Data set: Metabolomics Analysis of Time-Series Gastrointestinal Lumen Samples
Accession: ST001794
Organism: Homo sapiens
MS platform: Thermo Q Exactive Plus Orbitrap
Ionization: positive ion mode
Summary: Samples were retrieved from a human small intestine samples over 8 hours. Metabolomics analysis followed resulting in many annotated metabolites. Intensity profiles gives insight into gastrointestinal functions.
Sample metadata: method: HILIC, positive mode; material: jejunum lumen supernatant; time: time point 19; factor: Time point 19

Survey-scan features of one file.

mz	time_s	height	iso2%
60.045	191	8.7e5	-
74.097	191	2.0e6	-
77.039	191	1.9e6	-
214.150	191	4.9e5	-
88.112	191	9.1e5	-
196.179	191	1.3e5	-
102.128	191	1.4e6	-
123.100	191	9.1e5	-
92.037	192	3.3e5	-
214.030	192	4.9e5	-
74.097	192	2.0e6	-
61.040	193	1.1e6	-
77.039	193	1.7e6	-
60.045	193	9.1e5	-
214.081	194	1.2e6	-
72.081	194	2.0e5	-
164.108	194	1.6e5	-
101.080	195	5.4e5	-
77.039	195	1.7e6	-
61.040	195	9.6e5	-
60.045	195	8.0e5	-
101.079	195	6.2e5	-
433.400	195	1.5e5	-
74.097	196	1.9e6	-
91.069	197	9.9e5	-
61.040	197	1.2e6	-
60.045	197	8.7e5	-
78.042	197	1.5e5	-
89.060	197	2.1e5	-
196.181	197	1.5e5	-
214.958	197	1.3e5	-
102.128	197	1.4e6	-
88.112	198	8.6e5	-
150.135	198	2.8e5	-
84.081	198	1.6e5	-
84.045	199	1.3e5	-
91.069	199	2.0e6	-
151.140	200	1.6e5	-
88.112	200	8.4e5	-
149.137	200	3.6e5	-
146.118	201	3.5e5	-
431.385	201	7.2e5	-
146.981	201	6.3e5	-
74.097	201	1.9e6	-
214.064	201	1.6e5	-
150.110	201	1.6e5	-
150.178	202	1.3e5	-
101.079	202	6.3e5	-
266.103	202	1.3e5	-
150.152	202	1.3e5	-
214.109	203	2.5e5	-
77.039	203	1.9e6	-
88.112	203	8.6e5	-
196.181	203	1.3e5	-
136.112	204	1.5e5	-
60.045	204	7.6e5	-
214.034	204	5.8e5	-
88.112	204	8.2e5	-
214.150	204	4.9e5	-
107.071	204	1.6e5	-
214.145	205	4.7e5	-
102.128	206	1.4e6	-
74.097	206	1.9e6	-
144.983	206	1.4e6	-
60.045	206	8.5e5	-
214.030	207	4.6e5	-
214.113	208	1.7e5	-
262.202	208	1.5e5	-
77.039	208	1.8e6	-
88.112	208	8.8e5	-
86.060	208	2.0e5	-
214.102	208	9.7e5	-
101.079	208	6.2e5	-
214.148	208	6.1e5	-
74.097	209	1.9e6	-
241.094	209	2.3e5	-
84.064	209	3.2e5	-
79.021	209	2.9e5	-
125.108	209	1.6e5	-
74.097	210	1.9e6	-
432.397	210	3.5e5	-
60.045	211	8.9e5	-
431.393	211	1.3e6	-
198.177	211	2.2e5	-
114.092	211	4.2e5	-
214.068	211	1.3e5	-
88.112	212	8.4e5	-
196.181	212	1.5e5	-
61.040	212	6.8e5	-
214.145	212	4.8e5	-
74.097	213	1.9e6	-
214.030	213	4.7e5	-
88.112	213	8.5e5	-
101.079	213	6.2e5	-
142.004	214	1.6e5	-
77.039	214	1.7e6	-
61.040	214	6.1e5	-
196.181	214	1.3e5	-
80.948	215	1.5e5	-
92.037	215	3.7e5	-
77.039	215	1.9e6	-
213.227	216	1.3e5	-
214.958	216	1.3e5	-
135.102	216	6.7e5	-
88.112	217	8.5e5	-
74.097	217	1.8e6	-
61.040	217	6.8e5	-
101.079	217	5.9e5	-
214.030	217	4.2e5	-
123.100	218	7.4e5	-
220.118	218	1.4e5	-
100.079	218	1.4e5	-
79.021	218	2.5e5	-
196.180	218	1.4e5	-
122.099	218	1.8e5	-
78.042	219	1.3e5	-
245.096	219	1.3e5	-
72.081	219	1.9e5	-
214.116	219	1.4e5	-
124.087	220	4.7e5	-
214.144	220	3.6e5	-
214.035	220	5.9e5	-
214.151	220	3.5e5	-
74.097	220	1.8e6	-
403.362	221	1.7e6	-
92.037	221	2.3e5	-
61.040	221	6.7e5	-
88.112	222	9.2e5	-
178.134	222	5.0e5	-
77.039	222	1.5e6	-
60.045	222	7.5e5	-
123.100	223	8.9e5	-
100.078	224	1.8e5	-
263.082	224	1.5e5	-
214.143	224	1.9e5	-
214.064	224	1.5e5	-
214.113	224	2.0e5	-
214.117	225	1.8e5	-
74.097	225	1.8e6	-
214.147	225	5.9e5	-
95.049	225	3.8e5	-
198.177	225	2.1e5	-
77.037	225	1.7e5	-
196.181	225	1.4e5	-
128.144	225	1.3e5	-
88.112	225	8.6e5	-
72.081	226	2.3e5	-
74.097	226	1.9e6	-
163.133	226	1.1e6	-
139.051	227	3.3e5	-
92.037	227	2.5e5	-
214.068	227	1.6e5	-
60.045	227	8.9e5	-
150.092	227	1.7e5	-
214.145	228	4.7e5	-
214.030	228	3.7e5	-
100.077	228	1.8e5	-
196.180	229	1.5e5	-
102.124	229	1.4e5	-
74.097	229	1.9e6	-
77.039	229	1.7e6	-
88.112	229	9.1e5	-
89.079	229	1.7e5	-
178.123	229	1.3e5	-
142.004	230	1.8e5	-
144.983	230	1.4e6	-
214.150	230	4.7e5	-
139.051	230	4.7e5	-
263.082	230	1.4e5	-
198.177	230	2.3e5	-
77.039	231	1.6e6	-
101.079	231	6.4e5	-
214.113	233	1.3e5	-
493.365	233	1.4e6	-
245.187	233	3.3e5	-
492.271	233	1.5e5	-
470.289	234	9.9e5	-
214.036	234	4.4e5	-
334.187	234	1.8e5	-
60.045	234	8.4e5	-
188.108	234	2.3e5	-
74.097	234	1.6e6	-
214.031	235	5.3e5	-
214.143	235	1.7e5	-
375.331	235	1.7e6	4
471.292	235	2.7e5	-
196.160	235	1.3e5	-
60.045	236	8.1e5	-
88.112	236	9.1e5	-
77.039	237	1.5e6	-
156.139	237	1.5e5	-
214.068	237	1.7e5	-
101.079	238	6.2e5	-
214.034	238	6.0e5	-
214.150	238	4.9e5	-
214.064	238	1.7e5	-
214.145	239	5.2e5	-
60.045	239	8.5e5	-
144.983	240	1.5e6	-
72.081	240	1.9e5	-
